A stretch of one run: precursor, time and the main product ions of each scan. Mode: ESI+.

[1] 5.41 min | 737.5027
737.503 100 / 184.073 63 / 734.567 29 / 735.569 12 /
185.078 4 / 734.409 3 / 735.518 3 / 595.265 2 /
390.179 2 / 691.030 2 / 136.077 2 / 166.067 2 /
399.780 2 / 671.890 2 / 733.138 2 / 461.705 2 /
670.642 2 / 681.456 2 / 124.996 2 / 630.009 2 /
87.099 2 / 607.816 2

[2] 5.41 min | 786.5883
184.073 100 / 125.001 7 / 185.077 6 / 784.592 6 /
783.563 4 / 146.983 3 / 475.088 3 / 380.894 3 /
450.266 2 / 701.893 2 / 184.172 2 / 670.891 2 /
762.022 2 / 784.523 2 / 249.872 2

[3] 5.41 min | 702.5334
184.074 100 / 702.542 21 / 339.293 20 / 644.015 14 /
340.293 7 / 561.519 7 / 125.002 6 / 364.261 5 /
622.040 5 / 657.870 5 / 337.274 5 / 192.077 4 /
207.009 4 / 326.164 4 / 401.779 4 / 387.112 4 /
100.114 4 / 270.117 4 / 602.003 4 / 395.887 4 /
378.774 4 / 81.072 3

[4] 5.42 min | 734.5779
184.074 100 / 734.578 35 / 185.072 8 / 125.002 7 /
732.566 6 / 184.114 4 / 317.071 4 / 505.144 4 /
337.224 4 / 607.629 3 / 691.366 3 / 287.238 3 /
387.854 3 / 564.412 3 / 622.032 3 / 539.156 3 /
479.012 3 / 598.529 3 / 732.477 3 / 452.977 3 /
476.407 3 / 531.075 3

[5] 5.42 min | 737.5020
737.501 100 / 184.073 41 / 734.576 28 / 735.575 12 /
124.996 3 / 713.753 2 / 185.076 2 / 733.543 2 /
644.023 2 / 459.799 2 / 127.146 2 / 214.134 2 /
425.110 2 / 411.024 2 / 381.216 1 / 637.716 1 /
677.995 1 / 198.958 1 / 131.000 1 / 330.203 1 /
576.185 1 / 116.081 1

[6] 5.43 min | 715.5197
184.073 100 / 117.093 32 / 233.177 15 / 175.138 12 /
349.259 11 / 509.937 10 / 175.077 10 / 339.289 10 /
219.963 9 / 459.099 9 / 602.421 9 / 303.751 9 /
320.911 9 / 466.922 9 / 304.270 9 / 175.823 8 /
397.156 8 / 294.279 8 / 231.199 8 / 539.239 8 /
577.460 7 / 268.952 7

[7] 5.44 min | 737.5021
737.500 100 / 184.074 54 / 734.574 31 / 735.572 12 /
735.514 7 / 125.002 6 / 413.779 4 / 735.860 3 /
733.558 3 / 112.089 2 / 404.754 2 / 361.289 2 /
619.584 2 / 689.060 2 / 525.444 2 / 693.013 2 /
733.698 2 / 355.894 2 / 447.544 2 / 697.059 2 /
295.192 2 / 734.407 2

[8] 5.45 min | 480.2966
339.290 100 / 337.272 25 / 340.291 24 / 338.285 16 /
308.298 14 / 234.892 9 / 480.296 9 / 409.497 9 /
405.805 7 / 246.867 7 / 104.100 7 / 120.079 6 /
462.304 6 / 105.994 6 / 216.068 6 / 417.045 6 /
461.450 6 / 478.781 6 / 154.938 6 / 192.186 6 /
171.020 5 / 277.011 5

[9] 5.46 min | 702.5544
184.074 100 / 339.291 27 / 364.268 22 / 644.016 13 /
561.533 10 / 645.020 8 / 337.276 7 / 266.277 7 /
340.287 6 / 123.118 5 / 274.208 5 / 474.931 5 /
83.026 5 / 672.056 4 / 680.600 4 / 125.003 4 /
389.268 4 / 83.086 4 / 272.038 4 / 603.567 4 /
96.087 4 / 277.099 4

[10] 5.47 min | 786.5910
184.073 100 / 786.601 35 / 784.584 12 / 185.077 10 /
782.570 7 / 86.097 5 / 783.590 5 / 784.535 4 /
124.995 4 / 761.086 4 / 707.095 3 / 750.685 3 /
184.039 3 / 723.500 3 / 162.953 3 / 538.025 3 /
628.993 3 / 589.468 2 / 446.007 2 / 476.721 2 /
216.970 2 / 361.006 2

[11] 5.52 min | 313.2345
149.060 100 / 313.236 29 / 150.057 11 / 280.989 10 /
274.089 9 / 105.031 7 / 191.103 7 / 250.902 6 /
197.012 6 / 295.229 6 / 284.080 5

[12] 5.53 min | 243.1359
243.133 100 / 239.108 9 / 85.105 8 / 220.978 7 /
197.115 6 / 215.879 5 / 208.111 5 / 226.177 5

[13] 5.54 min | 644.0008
644.009 100 / 641.507 12 / 602.026 11 / 317.065 10 /
384.818 9 / 562.001 9 / 475.999 8 / 641.008 7 /
566.602 6 / 295.190 6 / 638.967 6 / 281.119 6 /
308.092 5 / 585.222 5 / 122.938 5 / 473.872 5 /
260.053 5 / 560.935 5 / 581.139 5 / 123.007 5 /
352.053 5 / 381.259 5

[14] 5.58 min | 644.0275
251.126 100 / 579.205 90 / 465.242 75 / 120.080 73 /
246.934 69 / 641.005 69 / 475.837 67 / 341.199 62 /
168.860 60 / 134.944 58 / 392.183 56 / 140.070 54 /
183.003 54 / 316.946 54 / 292.074 50 / 317.064 50 /
229.131 48 / 327.007 48 / 403.235 48 / 586.456 48 /
172.955 46 / 217.062 46

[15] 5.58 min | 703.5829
184.073 100 / 339.289 21 / 703.576 18 / 644.024 13 /
185.074 9 / 364.262 8 / 265.249 5 / 438.303 5 /
340.298 5 / 365.269 5 / 645.022 4 / 341.291 4 /
433.127 4 / 561.531 4 / 186.079 3 / 378.024 3 /
247.241 3 / 311.257 3 / 112.055 3 / 264.269 3 /
166.070 3 / 243.954 3

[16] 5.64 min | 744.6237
184.074 100 / 604.535 14 / 185.079 14 / 603.530 11 /
249.950 10 / 197.185 10 / 310.907 10 / 641.003 10 /
124.998 9 / 306.279 9 / 691.389 8 / 196.170 8 /
336.741 8 / 521.510 8 / 742.903 8 / 542.722 7 /
702.969 7 / 562.666 7 / 705.005 7 / 475.264 7 /
517.119 7 / 185.129 6

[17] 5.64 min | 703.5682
184.072 100 / 644.011 24 / 339.290 22 / 703.575 18 /
364.256 13 / 279.270 8 / 561.521 7 / 622.034 6 /
185.072 6 / 86.097 5 / 109.100 5 / 645.013 5 /
337.277 5 / 365.257 4 / 600.262 3 / 445.265 3 /
700.438 3 / 657.000 3 / 81.072 3 / 115.075 3 /
184.021 3 / 196.101 3

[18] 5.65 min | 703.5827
184.074 100 / 703.573 21 / 339.288 21 / 644.004 16 /
561.522 11 / 364.268 9 / 340.290 9 / 185.078 8 /
562.526 5 / 644.991 4 / 279.273 3 / 462.303 3 /
438.300 3 / 403.901 3 / 622.008 3 / 117.090 2 /
299.003 2 / 495.172 2 / 645.693 2 / 696.122 2 /
133.084 2 / 271.939 2

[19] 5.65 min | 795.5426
795.544 100 / 184.073 69 / 185.077 19 / 653.534 7 /
668.865 7 / 147.046 5 / 324.886 5 / 677.290 5 /
125.004 5 / 232.160 4 / 431.154 4 / 624.154 4 /
793.798 4 / 226.953 4 / 739.648 4 / 186.078 4 /
277.022 4 / 464.709 4 / 152.121 4 / 177.039 4 /
363.021 4 / 395.922 4

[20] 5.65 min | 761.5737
184.073 100 / 758.571 10 / 185.078 9 / 125.000 5 /
759.570 5

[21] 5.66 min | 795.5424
795.546 100 / 184.075 51 / 185.078 5 / 621.999 4 /
646.603 4 / 793.603 4 / 185.130 4 / 607.164 3 /
791.588 3 / 792.088 3 / 408.754 3 / 653.547 3 /
376.999 3 / 668.880 3 / 723.124 3 / 783.977 3 /
245.180 3 / 337.201 3 / 640.763 3 / 117.089 3 /
167.081 3 / 435.008 3

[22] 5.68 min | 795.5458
795.547 100 / 184.074 23 / 185.075 6 / 729.941 4 /
467.742 3 / 793.582 3 / 792.569 3 / 736.329 2 /
433.472 2 / 454.944 2 / 792.520 2 / 402.651 2 /
539.026 2 / 745.996 2 / 183.974 2 / 135.007 2 /
336.070 2 / 679.030 2 / 685.054 2 / 704.513 2 /
163.002 2 / 310.322 2

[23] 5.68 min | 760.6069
184.073 100 / 758.573 9 / 185.077 7 / 125.000 3

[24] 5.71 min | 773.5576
184.073 100 / 117.095 20 / 175.132 14 / 771.612 12 /
443.169 11 / 291.218 11 / 770.602 11 / 184.100 10 /
773.564 10 / 628.548 8 / 743.244 8 / 310.131 8 /
79.054 8 / 175.169 8 / 764.295 7 / 136.008 7 /
339.221 7 / 421.789 7 / 166.064 6 / 311.322 6 /
171.112 6 / 273.000 6

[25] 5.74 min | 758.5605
184.073 100 / 758.566 9 / 125.000 6 / 185.078 3

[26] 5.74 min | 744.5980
184.075 100 / 744.587 30 / 603.531 25 / 184.052 17 /
125.001 17 / 742.572 15 / 263.109 14 / 604.542 13 /
125.133 12 / 513.610 11 / 741.573 10 / 177.021 9 /
187.092 9 / 579.221 9 / 721.475 9 / 280.147 8 /
705.008 8 / 207.083 8 / 407.234 8 / 527.053 8 /
349.170 8 / 575.502 8

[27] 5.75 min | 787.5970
184.073 100 / 787.608 13 / 784.591 8 / 185.079 5 /
785.603 4 / 124.998 3

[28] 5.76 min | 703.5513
184.074 100 / 339.287 24 / 644.011 9 / 185.077 5 /
364.264 5 / 561.515 4 / 562.519 4 / 337.273 4 /
279.268 3 / 340.288 3 / 125.001 3 / 458.107 3 /
313.267 3 / 257.060 3 / 121.102 2 / 339.228 2 /
701.539 2 / 266.244 2 / 462.312 2 / 528.664 2 /
696.108 2 / 336.894 2

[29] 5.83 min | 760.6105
184.073 100 / 758.567 11 / 185.076 7 / 125.000 2

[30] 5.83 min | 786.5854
184.073 100 / 784.589 10 / 125.003 3 / 783.578 3 /
146.982 3 / 185.078 2 / 782.566 2

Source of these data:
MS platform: impact
Sample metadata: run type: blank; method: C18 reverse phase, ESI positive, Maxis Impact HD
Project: Malawi Legume Study
MassIVE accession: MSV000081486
